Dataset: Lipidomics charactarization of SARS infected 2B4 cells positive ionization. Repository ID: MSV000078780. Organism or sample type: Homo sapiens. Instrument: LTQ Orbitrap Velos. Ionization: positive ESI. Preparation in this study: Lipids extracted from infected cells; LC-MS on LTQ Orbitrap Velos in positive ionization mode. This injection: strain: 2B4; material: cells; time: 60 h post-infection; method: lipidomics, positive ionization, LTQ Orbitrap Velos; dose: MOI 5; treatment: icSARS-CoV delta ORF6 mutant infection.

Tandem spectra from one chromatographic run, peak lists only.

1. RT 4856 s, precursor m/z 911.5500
# m/z | norm. int.
651.5489 | 1.000
283.0507 | 0.393
629.6978 | 0.200
650.6411 | 0.117
649.6231 | 0.071
669.6107 | 0.036
627.5848 | 0.030
283.9804 | 0.025
628.6415 | 0.022
770.1146 | 0.021

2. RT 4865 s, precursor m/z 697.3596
# m/z | norm. int.
680.2561 | 1.000
323.3883 | 0.688
311.2384 | 0.270
312.3237 | 0.187
305.3276 | 0.115
340.0873 | 0.094
599.6163 | 0.085
638.6048 | 0.067
573.6137 | 0.063
319.0751 | 0.045
310.1283 | 0.044
667.8657 | 0.039
551.8376 | 0.035
678.5616 | 0.028

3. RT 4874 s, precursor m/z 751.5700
# m/z | norm. int.
365.2321 | 1.000
364.2662 | 0.909
733.6932 | 0.720
391.3516 | 0.569
390.3531 | 0.519
387.2989 | 0.440
392.2979 | 0.267
362.3300 | 0.255
393.3880 | 0.241
708.6497 | 0.168
366.0168 | 0.162
388.3969 | 0.157
610.5135 | 0.152
627.6178 | 0.150

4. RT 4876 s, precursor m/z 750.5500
# m/z | norm. int.
364.2223 | 1.000
390.2858 | 0.853
732.5819 | 0.539
387.3248 | 0.417
392.3361 | 0.366
609.6042 | 0.201
361.3525 | 0.195
626.5552 | 0.159
359.2888 | 0.092
365.2990 | 0.086
184.0743 | 0.073
707.5421 | 0.069
733.7746 | 0.054
627.8058 | 0.050

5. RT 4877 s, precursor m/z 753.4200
# m/z | norm. int.
392.2742 | 1.000
393.3165 | 0.755
379.4125 | 0.600
361.3535 | 0.453
735.6467 | 0.436
362.2914 | 0.321
736.4468 | 0.290
612.6393 | 0.290
390.2725 | 0.130
365.2688 | 0.121
364.2603 | 0.118
694.6584 | 0.086
710.7180 | 0.064
340.0443 | 0.059

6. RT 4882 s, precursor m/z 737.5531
# m/z | norm. int.
263.2949 | 1.000
301.2842 | 0.368
663.6008 | 0.282
475.4350 | 0.227
591.6721 | 0.221
184.0665 | 0.184
400.1663 | 0.166
639.6335 | 0.153
719.6016 | 0.150
720.7012 | 0.131
613.7168 | 0.128
185.1389 | 0.127
247.1160 | 0.117
399.2392 | 0.117

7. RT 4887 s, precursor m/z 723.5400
# m/z | norm. int.
599.5655 | 1.000
706.4847 | 0.170
597.4650 | 0.133
365.2585 | 0.128
625.6840 | 0.101
705.6545 | 0.089
664.5559 | 0.079
577.6100 | 0.075
364.3381 | 0.066
714.7894 | 0.061
357.8969 | 0.043
663.9125 | 0.038
608.0181 | 0.035
679.5966 | 0.030

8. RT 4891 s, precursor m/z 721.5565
# m/z | norm. int.
183.9978 | 1.000
595.4365 | 0.739
704.4845 | 0.261
606.4791 | 0.248
661.5698 | 0.223
185.0205 | 0.163
597.5827 | 0.142
703.6556 | 0.107
596.3124 | 0.059
580.4814 | 0.043
469.4026 | 0.036
386.2180 | 0.035
683.2319 | 0.029
483.5479 | 0.028

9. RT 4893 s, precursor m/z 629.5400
# m/z | norm. int.
341.3047 | 1.000
342.3097 | 0.355
345.2580 | 0.190
343.3107 | 0.190
271.2218 | 0.093
289.3198 | 0.055
611.4949 | 0.048
267.3231 | 0.046
555.5951 | 0.039
327.3336 | 0.036
346.4197 | 0.028
163.0404 | 0.028
145.0484 | 0.028
175.1139 | 0.026

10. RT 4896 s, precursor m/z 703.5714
# m/z | norm. int.
184.0258 | 1.000
685.6282 | 0.210
365.2567 | 0.182
364.2432 | 0.148
340.4098 | 0.056
695.4690 | 0.029

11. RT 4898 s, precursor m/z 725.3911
# m/z | norm. int.
666.5094 | 1.000
364.2623 | 0.886
351.3171 | 0.810
365.2519 | 0.747
707.6902 | 0.479
708.3980 | 0.354
361.2658 | 0.336
362.3330 | 0.293
333.3716 | 0.192
682.5842 | 0.176
627.5884 | 0.167
340.0457 | 0.099
667.1651 | 0.049
591.0143 | 0.044

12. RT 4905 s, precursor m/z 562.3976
# m/z | norm. int.
544.5332 | 1.000
545.4120 | 0.600
279.3473 | 0.360
403.4395 | 0.318
507.4899 | 0.250
280.3107 | 0.237
316.3063 | 0.218
420.4334 | 0.214
433.2894 | 0.209
255.0782 | 0.199
554.0024 | 0.187
326.2635 | 0.181
171.1229 | 0.179
546.1082 | 0.167

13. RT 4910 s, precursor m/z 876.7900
# m/z | norm. int.
577.5536 | 1.000
603.5473 | 0.369
859.8105 | 0.129
605.6522 | 0.056
575.5203 | 0.044
578.4301 | 0.027
576.7415 | 0.024
549.5907 | 0.023
579.6188 | 0.022

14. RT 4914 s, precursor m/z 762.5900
# m/z | norm. int.
183.9946 | 1.000
185.0017 | 0.256
577.5693 | 0.192
186.0539 | 0.062
621.6028 | 0.053
719.5882 | 0.046
744.6385 | 0.039
385.3975 | 0.034
703.3739 | 0.031

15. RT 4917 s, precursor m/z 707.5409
# m/z | norm. int.
184.0016 | 1.000
185.0621 | 0.246
581.4899 | 0.226
583.6478 | 0.100
561.5342 | 0.070
689.6683 | 0.057
690.6578 | 0.041
691.5070 | 0.039
647.6069 | 0.038
606.7101 | 0.036
651.4777 | 0.035
468.4858 | 0.029
367.3345 | 0.028
351.2263 | 0.028

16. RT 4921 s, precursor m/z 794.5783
# m/z | norm. int.
653.6480 | 1.000
184.0082 | 0.701
523.6180 | 0.596
735.6191 | 0.556
549.5524 | 0.390
521.5323 | 0.308
495.4695 | 0.189
457.2756 | 0.188
614.7515 | 0.181
777.6202 | 0.140
551.5878 | 0.112
776.6294 | 0.110
535.5606 | 0.091
459.3113 | 0.084

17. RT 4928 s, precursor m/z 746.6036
# m/z | norm. int.
183.9874 | 1.000
605.5554 | 0.801
703.5043 | 0.102
746.6141 | 0.081
728.4215 | 0.022
184.9254 | 0.021

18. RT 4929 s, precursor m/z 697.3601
# m/z | norm. int.
323.2968 | 1.000
680.4636 | 0.805
311.3176 | 0.671
679.8591 | 0.576
340.0187 | 0.387
305.2465 | 0.294
312.2541 | 0.143
573.5174 | 0.139
678.7371 | 0.138
599.5095 | 0.124
519.6305 | 0.058
323.9312 | 0.058
638.5836 | 0.053
585.3646 | 0.051

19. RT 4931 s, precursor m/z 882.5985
# m/z | norm. int.
622.5789 | 1.000
599.6046 | 0.701
625.5312 | 0.454
286.9529 | 0.434
283.0209 | 0.397
580.6825 | 0.275
864.9013 | 0.266
600.7474 | 0.262
537.6281 | 0.234
865.9257 | 0.223
623.7180 | 0.209
746.4841 | 0.188
626.5373 | 0.185
621.6301 | 0.181

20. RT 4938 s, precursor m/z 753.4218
# m/z | norm. int.
392.3441 | 1.000
393.3395 | 0.987
361.3012 | 0.580
735.5269 | 0.468
736.4877 | 0.322
362.4276 | 0.284
612.5847 | 0.215
364.3256 | 0.185
365.2712 | 0.155
389.3022 | 0.117
710.5808 | 0.103
390.3804 | 0.102
391.4103 | 0.096
340.0012 | 0.094

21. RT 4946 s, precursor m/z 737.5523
# m/z | norm. int.
263.2874 | 1.000
601.5656 | 0.212
613.6381 | 0.169
475.2927 | 0.151
719.6684 | 0.135
519.3553 | 0.127
583.4929 | 0.123
470.1808 | 0.111
265.1778 | 0.110
663.5675 | 0.110
664.6749 | 0.103
401.2845 | 0.102
185.1120 | 0.100
693.5402 | 0.094

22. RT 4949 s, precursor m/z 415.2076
# m/z | norm. int.
119.0454 | 1.000
295.0804 | 0.265
277.1367 | 0.103
397.1629 | 0.083
133.0487 | 0.054
126.9356 | 0.051
279.0946 | 0.035
247.1411 | 0.034
259.1104 | 0.027
151.1443 | 0.023

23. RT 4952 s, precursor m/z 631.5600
# m/z | norm. int.
341.3838 | 1.000
342.2847 | 0.391
347.3294 | 0.285
291.2846 | 0.242
613.7769 | 0.239
343.3404 | 0.230
265.2948 | 0.138
264.3131 | 0.121
612.7833 | 0.115
614.5786 | 0.114
293.2067 | 0.100
267.3196 | 0.097
345.2926 | 0.081
349.3764 | 0.070

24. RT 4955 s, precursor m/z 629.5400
# m/z | norm. int.
341.2792 | 1.000
342.2719 | 0.355
345.2434 | 0.256
343.2742 | 0.245
271.2197 | 0.080
267.1698 | 0.045
289.2299 | 0.042
555.6545 | 0.036
573.6858 | 0.033
395.4068 | 0.030
163.1111 | 0.027
612.5681 | 0.027
215.0862 | 0.026
175.1754 | 0.026

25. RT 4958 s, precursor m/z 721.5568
# m/z | norm. int.
183.9933 | 1.000
595.4212 | 0.404
606.3649 | 0.373
704.5390 | 0.226
661.5156 | 0.206
185.1182 | 0.124
703.8337 | 0.057
596.3412 | 0.052
623.6975 | 0.037
580.6752 | 0.036
336.3152 | 0.035
592.5076 | 0.035
713.0983 | 0.035
597.5943 | 0.027

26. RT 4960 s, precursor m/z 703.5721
# m/z | norm. int.
184.0439 | 1.000
685.5580 | 0.212
364.2969 | 0.144
365.2570 | 0.135
605.5943 | 0.035
686.5049 | 0.028
340.3165 | 0.028

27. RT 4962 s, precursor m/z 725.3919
# m/z | norm. int.
666.5960 | 1.000
365.2520 | 0.709
364.2305 | 0.663
707.6487 | 0.582
351.3967 | 0.472
361.2811 | 0.266
708.4670 | 0.262
362.1853 | 0.243
333.3752 | 0.171
682.6906 | 0.148
340.0352 | 0.145
601.6117 | 0.081
515.9700 | 0.059
665.8986 | 0.050

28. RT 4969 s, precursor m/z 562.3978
# m/z | norm. int.
544.4237 | 1.000
553.9024 | 0.699
545.5093 | 0.627
503.2909 | 0.581
249.2391 | 0.326
527.0547 | 0.299
303.0630 | 0.236
475.2885 | 0.219
240.1845 | 0.208
516.5799 | 0.175
241.1298 | 0.169
363.2265 | 0.168
280.2373 | 0.165
415.3469 | 0.164

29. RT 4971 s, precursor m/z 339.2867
# m/z | norm. int.
265.2230 | 1.000
339.2917 | 0.510
321.2804 | 0.427
322.2654 | 0.419
247.2070 | 0.415
135.0720 | 0.305
121.1133 | 0.178
149.1370 | 0.156
304.3304 | 0.137
283.1553 | 0.135
163.2014 | 0.124
151.1656 | 0.099
165.1574 | 0.097
177.0961 | 0.077

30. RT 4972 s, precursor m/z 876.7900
# m/z | norm. int.
577.5590 | 1.000
603.5904 | 0.436
859.8860 | 0.120
575.6339 | 0.041
605.6399 | 0.040
